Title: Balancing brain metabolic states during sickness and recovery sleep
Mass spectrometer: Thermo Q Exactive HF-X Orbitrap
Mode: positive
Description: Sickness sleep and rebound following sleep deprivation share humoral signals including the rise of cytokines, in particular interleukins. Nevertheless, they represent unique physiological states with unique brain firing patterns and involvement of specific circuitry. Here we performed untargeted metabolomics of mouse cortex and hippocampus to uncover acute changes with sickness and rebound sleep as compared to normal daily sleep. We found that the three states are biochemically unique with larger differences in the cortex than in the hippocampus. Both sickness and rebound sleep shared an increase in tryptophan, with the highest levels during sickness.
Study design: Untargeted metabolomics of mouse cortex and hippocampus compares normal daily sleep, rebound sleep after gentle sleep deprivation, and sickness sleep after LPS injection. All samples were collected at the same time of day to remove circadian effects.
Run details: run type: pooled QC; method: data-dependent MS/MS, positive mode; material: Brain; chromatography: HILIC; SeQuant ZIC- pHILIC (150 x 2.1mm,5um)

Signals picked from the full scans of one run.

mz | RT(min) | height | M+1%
72.0807 | 0.11 | 1.7e6 | -
118.0861 | 0.16 | 3.8e6 | -
104.0705 | 0.16 | 3.1e6 | -
113.1072 | 0.18 | 5.8e6 | -
88.0756 | 0.19 | 6.2e6 | -
144.9820 | 0.27 | 2.3e6 | -
194.0844 | 0.30 | 5.5e6 | -
171.1126 | 0.30 | 4.9e6 | -
118.0861 | 0.30 | 3.9e6 | -
104.0705 | 0.30 | 3.0e6 | -
124.0969 | 0.31 | 1.2e6 | -
85.0759 | 0.31 | 1.0e6 | -
88.0756 | 0.35 | 5.6e6 | -
146.9802 | 0.35 | 1.3e6 | -
85.0760 | 0.38 | 3.0e6 | -
98.0712 | 0.38 | 1.1e6 | -
99.0552 | 0.38 | 6.7e5 | -
112.0869 | 0.38 | 6.0e5 | -
87.0917 | 0.38 | 5.9e5 | -
115.1229 | 0.40 | 1.1e6 | 6
88.0756 | 0.41 | 6.0e6 | -
113.1072 | 0.43 | 6.7e6 | -
104.0705 | 0.43 | 3.4e6 | -
141.1385 | 0.43 | 2.4e6 | -
139.1229 | 0.44 | 5.6e6 | -
171.1127 | 0.44 | 5.2e6 | -
136.0215 | 0.44 | 1.2e6 | -
185.1647 | 0.46 | 1.5e6 | -
212.0987 | 0.46 | 5.1e5 | -
194.0844 | 0.47 | 6.1e6 | -
118.0861 | 0.47 | 4.0e6 | -
144.9821 | 0.47 | 3.4e6 | -
113.1072 | 0.49 | 6.8e6 | -
85.0759 | 0.52 | 1.1e6 | -
88.0756 | 0.56 | 6.0e6 | -
171.1126 | 0.56 | 5.3e6 | -
144.9821 | 0.56 | 3.6e6 | -
104.0705 | 0.63 | 3.4e6 | -
118.0861 | 0.68 | 3.8e6 | -
72.0807 | 0.71 | 1.1e6 | -
144.9821 | 0.73 | 3.7e6 | -
185.1647 | 0.73 | 1.3e6 | -
149.0135 | 0.82 | 3.3e5 | -
171.1127 | 0.84 | 4.9e6 | -
88.0756 | 0.91 | 5.8e6 | -
171.1126 | 0.98 | 5.0e6 | -
144.9820 | 0.98 | 4.0e6 | -
118.0861 | 0.98 | 3.8e6 | -
104.1069 | 0.98 | 1.0e6 | -
104.0705 | 1.01 | 3.7e6 | -
132.1018 | 1.04 | 2.2e6 | -
185.1647 | 1.04 | 1.4e6 | -
72.0807 | 1.04 | 1.1e6 | -
139.1229 | 1.06 | 5.5e6 | -
144.9820 | 1.06 | 5.0e6 | 4
118.0861 | 1.06 | 4.4e6 | -
190.1072 | 1.06 | 1.4e6 | -
115.1229 | 1.06 | 9.4e5 | -
85.0759 | 1.09 | 5.8e5 | -
88.0756 | 1.10 | 5.9e6 | -
113.1072 | 1.17 | 5.3e6 | -
385.2731 | 1.23 | 3.6e6 | 21
520.3544 | 1.23 | 3.2e6 | 34
577.5183 | 1.23 | 1.5e6 | 41
884.5425 | 1.23 | 9.9e5 | 63
475.2965 | 1.23 | 8.5e5 | 33
912.5736 | 1.23 | 5.2e5 | 54
766.5582 | 1.23 | 4.3e5 | 46
794.5895 | 1.23 | 4.1e5 | 44
536.3492 | 1.23 | 3.4e5 | 37
816.5739 | 1.23 | 3.3e5 | 50
492.3230 | 1.23 | 3.3e5 | 32
560.3468 | 1.25 | 1.1e6 | 32
603.5340 | 1.25 | 3.4e5 | 48
515.2892 | 1.26 | 1.8e6 | 23
651.5338 | 1.26 | 9.2e5 | 45
880.5110 | 1.26 | 5.6e5 | 59
352.2970 | 1.26 | 4.4e5 | -
380.3284 | 1.26 | 3.9e5 | -
350.2064 | 1.26 | 3.6e5 | 37
263.0077 | 1.26 | 3.6e5 | -
92.9476 | 1.26 | 3.6e5 | -
627.5340 | 1.28 | 3.3e6 | 45
599.5027 | 1.28 | 1.6e6 | 45
339.2889 | 1.28 | 1.3e6 | -
788.5425 | 1.28 | 1.3e6 | 51
904.5897 | 1.28 | 1.1e6 | 52
790.5585 | 1.28 | 1.0e6 | 42
625.5185 | 1.28 | 9.7e5 | 49
551.3336 | 1.28 | 8.9e5 | 22
812.5427 | 1.28 | 8.3e5 | 56
596.3914 | 1.28 | 6.5e5 | 31
834.5268 | 1.28 | 6.2e5 | 49
762.5268 | 1.28 | 6.1e5 | 38
469.3283 | 1.28 | 5.5e5 | 32
887.5639 | 1.28 | 5.0e5 | 46
434.7794 | 1.28 | 4.9e5 | 57
902.5741 | 1.28 | 4.0e5 | 49
357.2775 | 1.28 | 3.2e5 | -
808.5111 | 1.28 | 3.1e5 | 41
